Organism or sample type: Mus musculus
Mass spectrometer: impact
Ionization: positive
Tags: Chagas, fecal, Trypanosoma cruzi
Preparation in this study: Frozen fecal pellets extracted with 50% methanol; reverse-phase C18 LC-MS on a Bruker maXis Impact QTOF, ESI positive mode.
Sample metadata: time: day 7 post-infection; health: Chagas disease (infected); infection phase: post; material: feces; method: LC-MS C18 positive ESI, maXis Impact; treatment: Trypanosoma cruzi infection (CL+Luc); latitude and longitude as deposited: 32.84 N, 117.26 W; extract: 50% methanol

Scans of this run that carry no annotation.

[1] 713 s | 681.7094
681.7087:100 678.2014:14 678.4519:11 678.7061:10 679.4527:7 678.9505:6 417.2693:5 562.3737:5 526.3446:4 115.0814:4 497.3207:4 504.3314:4 667.4417:4 621.4111:4 117.0973:4 541.3533:4 540.3629:4 468.2999:4 563.3676:4 410.2604:3 475.3069:3 431.2814:3

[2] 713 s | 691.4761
689.2084:100 689.4507:99 175.1391:62 576.3896:47 670.9556:47 117.0955:46 691.4681:42 226.9541:41 505.3253:39 688.9641:38 233.1778:38 87.0501:37 417.2704:36 467.3098:33 518.3456:33 671.4532:33 410.2662:33 504.3292:32 525.3518:32 613.4005:32 548.3455:31 447.2935:30

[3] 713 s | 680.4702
677.4098:100 678.4516:89 678.2031:71 677.9540:54 678.7035:40 570.3694:22 117.0965:21 438.2896:21 467.3120:21 377.2174:20 439.2838:20 496.3294:20 525.3597:20 483.3099:19 678.9540:19 562.3658:18 548.3540:18 133.0905:18 388.2479:18 446.2896:18 460.3036:17 475.3012:17

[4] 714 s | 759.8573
759.8575:100 489.3237:5 431.2830:5 460.3049:5 438.2901:4 518.3434:4 409.2695:4 467.3137:4 737.5033:4 496.3322:4 117.0968:4 447.2946:3 723.4833:3 505.3359:3 518.8481:3 525.3545:3 491.3224:3 576.3885:3 547.3658:3 402.2601:3 433.2794:3 460.8036:3

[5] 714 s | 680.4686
677.4080:100 678.2018:62 678.4551:61 678.4174:60 677.9584:52 680.4780:35 678.7036:33 482.3133:32 475.3120:29 562.3749:26 453.2977:25 175.1405:23 540.3582:21 446.2861:21 554.3718:21 584.3920:21 403.2515:20 576.3879:20 409.2675:19 483.3090:19 613.4147:19 635.4186:19

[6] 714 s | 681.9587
681.9599:100 678.4571:11 679.4594:7 533.3480:6 453.2955:6 446.2891:6 548.3625:5 438.2901:5 117.0978:5 554.3755:5 505.3283:4 388.2485:4 562.3757:4 497.3249:4 504.3264:4 402.2655:4 410.2585:4 177.1161:4 424.2712:4 555.8611:4 635.4164:4 490.3145:4

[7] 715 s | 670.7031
670.7025:100 667.4478:21 667.1996:20 667.7043:9 87.0510:5 511.3359:5 417.2706:5 667.7917:5 439.2822:5 117.0971:4 482.3197:4 540.3549:4 226.9558:4 656.4462:4 667.9478:4 504.3291:4 446.2908:4 533.3477:3 115.0812:3 525.3518:3 526.3458:3 656.1913:3

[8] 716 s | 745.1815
745.1816:100 438.2913:9 467.3118:8 409.2685:8 496.3324:8 447.2960:7 525.3532:6 737.5034:6 679.4632:6 380.2493:5 505.3371:5 725.8366:5 389.2531:5 117.0971:4 563.3776:4 725.5007:4 554.3736:4 467.8136:4 621.4169:4 496.8340:4 583.3942:4 726.1685:3

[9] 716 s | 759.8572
759.8575:100 460.3038:4 467.3121:4 117.0969:4 489.3249:4 525.3521:4 438.2883:4 402.2632:4 447.2950:4 409.2708:4 431.2839:4 679.4608:3 496.3339:3 518.3452:3 665.4445:3 723.4880:3 547.3630:3 563.3794:3 737.5076:3 505.3355:3 621.4200:3 460.8076:2

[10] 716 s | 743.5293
740.5060:100 467.3118:72 409.2713:69 447.2936:68 737.5025:65 438.2913:62 525.3541:61 496.3337:60 679.4612:50 117.0974:49 740.8427:47 505.3354:47 389.2556:43 563.3792:43 380.2497:42 554.3738:42 496.8330:40 621.4176:39 467.8138:39 740.1765:38 740.2433:37 175.1379:37

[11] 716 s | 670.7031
670.7014:100 667.1974:13 667.4525:10 667.7012:7 424.2756:4 562.3687:4 533.3490:4 482.3187:4 410.2618:4 526.3409:4 666.9481:3 117.0966:3 563.3762:3 511.3388:3 667.9577:3 388.2491:3 656.4372:3 548.3607:3 87.0531:3 460.3058:3 468.3019:3 417.2704:3

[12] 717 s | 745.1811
745.1815:100 438.2900:10 467.3107:9 496.3322:8 737.5029:7 525.3541:6 409.2694:6 679.4601:6 447.2953:6 505.3370:5 380.2504:5 554.3741:5 389.2536:5 438.7914:4 621.4205:4 563.3782:4 496.8351:4 117.0968:4 583.3945:4 467.8120:4 525.8537:3 409.7712:3

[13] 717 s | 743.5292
496.3324:100 438.2901:87 467.3110:87 737.5004:82 679.4596:78 409.2695:74 740.5024:71 447.2941:68 621.4178:65 505.3349:63 525.3520:61 563.3777:59 380.2499:52 117.0969:51 389.2531:51 438.7928:50 740.2445:46 496.8333:46 554.3737:45 525.8554:42 467.8116:41 738.5017:40

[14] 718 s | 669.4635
667.1991:100 666.4656:91 667.4505:91 666.9471:75 666.7074:53 226.9556:46 667.6953:41 666.2168:41 665.9552:30 446.2913:28 497.3246:27 666.7726:27 525.3505:26 133.0903:25 158.9690:25 496.3346:24 563.3689:24 417.2710:24 667.1063:24 87.0511:24 410.2542:24 482.3193:22

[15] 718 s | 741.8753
467.3109:100 438.2900:95 496.3316:92 409.2695:80 737.5018:77 447.2943:77 525.3535:70 679.4606:65 505.3360:59 621.4204:57 380.2487:53 563.3777:53 554.3730:51 467.8123:49 117.0972:48 389.2528:48 525.8546:48 438.7925:43 496.8356:42 740.1735:40 175.1375:36 554.8760:35

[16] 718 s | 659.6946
659.6955:100 656.4432:25 656.1902:21 656.6911:13 656.9397:5 475.3041:4 226.9535:4 645.4333:4 117.0975:4 395.2501:3 511.8417:3 554.3723:3 526.3454:3 555.3637:3 417.2688:3 438.2946:3 460.3055:3 431.2874:3 482.3179:3 645.1793:3 657.1973:3 504.3300:3

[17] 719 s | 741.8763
467.3105:100 438.2900:99 409.2696:87 496.3321:86 737.5034:74 525.3519:67 447.2954:66 679.4605:63 621.4201:52 554.3728:52 563.3781:52 389.2523:50 380.2486:47 117.0964:46 438.7929:45 496.8331:44 505.3342:44 467.8129:40 525.8544:37 409.7696:34 738.5045:33 175.1381:33

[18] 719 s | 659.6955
659.6953:100 656.1901:18 656.4421:17 656.6895:15 656.9370:7 540.3591:6 504.3304:5 475.3059:4 446.2813:3 496.3318:3 569.3774:3 417.2643:3 366.2288:3 577.3749:3 424.2730:3 591.3894:3 562.3679:3 657.2010:3 518.3420:3 533.3505:3 226.9572:3 381.2381:3

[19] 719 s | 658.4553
656.1898:100 656.4421:95 655.9392:44 656.6884:31 656.9442:20 518.3431:15 540.3645:15 410.2597:15 446.2890:15 525.3482:14 460.3034:14 570.3787:14 482.3167:14 496.3267:13 655.4294:13 157.1271:12 447.2938:12 433.2770:12 431.2899:12 569.8777:12 563.3759:12 117.0965:11

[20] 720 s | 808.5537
808.5546:100 759.5233:7 760.1888:7 759.8546:6 438.2896:5 175.1376:4 99.0866:4 475.3077:4 446.2871:4 409.2687:4 504.3287:4 447.2963:4 525.3466:3 753.4975:3 737.5046:3 533.8519:3 745.1803:3 467.3105:3 620.4151:3 533.3554:3 417.2689:3 621.4175:3

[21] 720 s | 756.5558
460.3043:100 496.3309:99 518.3436:98 438.2902:97 489.3240:93 431.2804:92 467.3112:89 547.3643:82 525.3532:82 737.5040:82 409.2677:73 505.3329:73 438.7900:69 723.4852:69 117.0969:68 447.2950:67 380.2478:66 402.2598:65 576.3853:62 491.3207:62 554.3715:60 373.2414:58

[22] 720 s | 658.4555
656.1915:100 656.4412:95 655.9424:53 656.6939:52 511.3340:33 656.9503:31 175.1381:22 446.2897:21 460.3043:19 453.2944:19 504.3327:17 496.3300:17 533.3501:16 424.2714:15 482.8207:15 89.0668:14 497.3253:14 518.3456:14 525.3439:13 613.3993:13 117.0978:13 226.9586:13

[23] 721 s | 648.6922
648.6879:100 645.1846:63 645.4368:57 645.6843:36 646.4301:20 645.9371:15 646.9301:12 409.2660:11 646.1927:7 644.9326:6 554.3689:6 226.9529:5 518.3464:5 431.2855:5 504.3290:5 117.0970:5 467.8106:5 158.9720:5 467.3033:5 489.3255:5 482.3159:5 583.3896:5

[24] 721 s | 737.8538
117.0966:100 409.2686:99 447.2919:96 438.2903:95 389.2532:86 679.4603:84 467.3109:82 563.3783:81 496.3310:77 175.1383:74 621.4194:69 525.3524:69 505.3353:65 380.2478:48 157.1274:43 554.3727:42 233.1782:39 496.8337:39 351.2261:38 186.1292:35 438.7903:35 467.8140:34

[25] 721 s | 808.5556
808.5556:100 117.0958:6 759.8594:6 438.2887:5 759.5198:5 504.3304:4 562.3694:4 496.3274:4 737.5010:4 417.2653:4 505.3304:4 475.3052:4 447.2938:4 409.2706:4 745.1815:3 533.3492:3 175.1382:3 621.4207:3 760.1952:3 795.5443:3 388.2466:3 446.2888:3

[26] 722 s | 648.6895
648.6885:100 645.1813:29 645.6854:28 645.4325:26 646.4347:13 645.9412:10 453.2949:10 644.9332:7 525.3561:6 496.3314:6 482.3137:6 417.2647:6 505.3366:6 389.2513:6 410.2595:6 518.3401:5 569.3836:5 646.9208:5 438.2864:5 447.2992:5 431.2797:4 467.3093:4

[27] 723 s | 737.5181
467.3119:100 117.0968:92 447.2938:90 621.4169:82 505.3344:81 438.2922:76 175.1377:76 563.3766:66 409.2710:64 496.3301:60 525.3554:59 679.4584:57 389.2528:56 233.1786:50 554.3746:42 380.2473:42 157.1270:41 186.1297:37 409.7713:36 438.7927:36 735.4566:32 157.1105:32

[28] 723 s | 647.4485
645.1872:100 645.4355:70 644.9330:48 645.6844:47 645.9324:20 117.0963:12 504.3294:11 226.9542:10 489.3278:10 409.2664:10 419.2625:9 402.2611:8 482.3163:8 637.4221:8 438.2899:8 475.3036:8 634.4307:8 417.2676:8 158.9689:7 177.1163:7 496.8301:7 99.0846:7

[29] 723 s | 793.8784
793.8794:100 745.1786:18 744.8466:16 745.5117:10 117.0957:6 511.3360:6 482.8174:6 438.2885:5 453.2983:5 496.3313:5 525.3530:5 745.8492:5 737.5032:4 482.3145:4 467.3086:4 774.5365:4 424.2761:4 774.1985:4 389.2553:4 395.2568:4 438.7926:3 157.1268:3

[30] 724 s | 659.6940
659.6946:100 656.4414:7 656.1897:4 496.3295:4 511.3345:4 424.2737:3 656.6937:3 489.3267:3 656.9327:3 525.3536:3 431.2810:3 417.2684:3 554.3734:3 467.3143:3 447.2957:3 620.4053:3 482.3136:3 117.0964:3 563.3765:3 439.2825:3 511.8406:3 569.3851:3

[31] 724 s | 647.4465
645.1833:100 644.9330:71 645.4315:58 645.6860:46 409.2697:20 645.9397:19 438.2942:17 505.3318:17 453.2951:16 489.3175:15 533.3481:15 233.1789:14 117.0954:13 518.3437:13 467.3047:13 482.3222:13 613.4102:12 460.3046:12 547.3693:12 525.3453:12 395.2558:11 424.2760:11

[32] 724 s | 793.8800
793.8787:100 745.1782:13 744.8476:11 745.5173:8 453.2957:6 467.3108:5 482.3152:5 745.8495:5 117.0967:5 438.2885:5 496.3303:4 511.3337:4 409.2678:4 157.1293:4 563.3776:4 175.1388:4 447.2941:4 598.4037:3 737.4979:3 505.3335:3 467.8094:3 424.2725:3

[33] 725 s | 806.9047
186.1305:100 175.1375:95 117.0969:85 504.3309:69 438.2922:65 233.1776:63 505.3342:63 446.2882:62 563.3755:60 475.3088:60 621.4157:58 562.3717:57 417.2658:55 467.3134:55 759.8596:54 496.3281:54 525.3518:53 533.3481:52 157.1279:52 447.2928:51 389.2516:50 737.4972:49

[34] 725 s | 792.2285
745.1816:100 117.0967:85 424.2741:76 496.3312:67 744.8474:67 453.2928:65 482.3137:58 447.2941:54 745.5151:54 467.3141:52 511.3353:52 157.1281:51 569.3810:46 438.2882:45 563.3758:44 175.1374:42 540.3636:42 99.0872:42 505.3346:41 554.3738:40 788.8719:40 767.5163:40

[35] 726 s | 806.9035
117.0971:100 175.1373:97 562.3728:77 475.3086:71 591.3929:69 467.3078:67 446.2867:67 795.5440:63 496.3273:63 679.4572:62 438.2920:61 525.3571:58 504.3282:57 540.3610:57 447.2941:56 388.2442:56 389.2553:55 563.3718:55 759.8627:50 99.0868:50 405.2477:48 505.3351:47

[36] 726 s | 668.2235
226.9570:100 447.2924:100 525.3453:96 666.2023:87 496.3322:85 117.0967:78 409.2691:74 563.3719:72 665.9554:70 496.8299:69 518.3447:67 648.6879:66 666.4587:66 467.3087:65 505.3203:63 612.4088:61 583.3921:61 666.7108:60 554.3748:59 648.4418:56 99.0859:55 648.9382:55

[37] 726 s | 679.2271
677.4119:100 659.6969:88 659.9431:72 659.4385:53 467.3080:50 525.3507:45 175.1382:44 409.2637:41 438.2865:38 660.1970:36 554.3726:32 393.2138:29 496.3307:29 583.3978:28 313.2010:26 117.0960:25 380.2506:24 409.7680:24 431.2774:24 505.3336:23 583.8981:23 518.3433:22

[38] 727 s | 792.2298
117.0968:100 745.1830:70 745.5181:66 175.1382:65 453.2936:64 511.3385:60 496.3333:52 744.8464:51 482.3151:47 467.3095:46 424.2721:45 447.2951:43 525.3567:41 438.2925:41 679.4612:41 419.2622:40 409.2694:39 737.4976:39 99.0877:38 598.4008:38 767.5154:37 505.3338:36

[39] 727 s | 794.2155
794.2134:100 745.1784:15 744.8441:14 745.5173:9 117.0965:8 467.3111:8 453.2956:7 496.3310:7 511.3377:7 438.2929:7 482.3159:6 409.2685:6 424.2736:6 569.3787:6 380.2501:6 679.4595:5 395.2544:5 651.4327:5 482.8194:5 554.3755:5 389.2505:5 447.2954:5

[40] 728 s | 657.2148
117.0975:100 525.3519:84 554.3700:82 460.2997:82 496.8307:75 496.3328:69 447.2913:68 483.3091:67 467.3127:62 431.2821:59 402.2624:58 453.2957:58 425.2629:57 613.4119:57 454.2831:54 489.3205:53 505.3354:53 175.1367:52 533.3504:50 438.2895:49 409.2684:49 598.4069:49

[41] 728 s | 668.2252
648.6887:100 496.3315:97 438.2905:94 648.9412:83 666.2069:76 117.0969:75 666.4545:75 666.7090:67 621.4105:65 447.2922:62 648.4434:62 665.9554:60 525.3527:58 467.3171:55 409.2693:55 226.9565:53 402.2610:51 505.3280:50 175.1373:49 389.2449:49 554.3779:48 639.4001:45

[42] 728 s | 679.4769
677.4084:100 659.6965:71 659.9418:55 660.1967:47 659.4432:44 438.2920:41 409.2702:41 467.3116:38 447.2996:38 380.2507:34 621.4213:31 371.2451:30 496.3335:28 117.0956:28 525.3536:28 233.1785:27 554.3756:26 446.2892:24 393.2094:24 525.8519:24 389.2487:23 518.3431:22

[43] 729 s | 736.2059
117.0965:100 447.2946:93 467.3128:81 505.3361:72 175.1373:72 438.2913:71 389.2523:64 409.2675:60 380.2495:54 496.3333:54 563.3780:54 525.3531:52 467.8102:50 679.4592:47 233.1795:45 438.7906:44 621.4204:44 718.2321:41 115.0823:40 99.0869:38 157.1265:37 496.8336:35

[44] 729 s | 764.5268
764.5276:100 745.1801:81 744.8469:68 745.5161:45 745.8481:23 760.8568:21 409.2664:11 467.3093:11 761.1954:11 525.3498:10 496.3298:10 746.1841:9 737.5057:9 760.5237:9 447.2934:9 438.2924:9 554.3705:8 467.8128:8 175.1390:8 380.2469:7 117.0975:7 679.4635:7

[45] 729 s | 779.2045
779.2057:100 759.8563:11 438.2916:7 117.0969:7 759.5231:6 496.3300:6 679.4625:6 489.3189:6 737.5007:6 760.1864:6 467.3134:6 723.4818:6 460.3024:5 518.3455:5 175.1385:5 547.3614:5 233.1776:5 389.2559:5 402.2657:5 583.3970:5 554.3756:4 563.3718:4

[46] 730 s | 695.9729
695.9700:100 692.9636:89 692.7155:85 692.4682:44 693.2189:44 681.7111:24 681.9557:23 693.4554:22 226.9553:17 467.3061:14 175.1385:13 681.4484:13 439.2824:12 682.2064:12 693.7161:12 446.2841:12 526.8401:11 99.0856:11 409.2628:11 692.4171:11 87.0511:10 526.3424:10

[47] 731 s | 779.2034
779.2043:100 759.8575:9 759.5203:8 460.3040:7 431.2870:6 402.2603:6 117.0964:6 175.1373:5 438.2928:5 760.1914:5 776.7646:5 737.5087:5 547.3695:5 447.2940:5 679.4639:4 776.5233:4 496.3305:4 409.2709:4 489.3226:4 467.3127:4 99.0878:4 505.3371:4

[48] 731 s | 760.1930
760.1899:100 496.3309:17 409.2709:17 467.3117:16 447.2938:16 438.2901:13 525.3527:13 117.0965:12 505.3344:11 175.1379:11 737.5076:11 679.4587:11 554.3737:9 467.8140:9 409.7743:9 351.2306:9 380.2494:9 431.2868:8 563.3749:8 148.0103:8 547.3638:8 389.2537:7

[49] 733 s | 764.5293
764.5298:100 745.1793:97 744.8484:87 745.5152:50 760.8541:23 745.8500:21 389.2556:15 467.3105:14 438.2920:12 621.4207:11 409.2717:11 496.3348:10 737.4999:9 746.1820:9 175.1389:9 117.0978:8 525.3560:8 760.5325:8 762.5090:8 679.4620:8 409.7663:8 447.2950:7
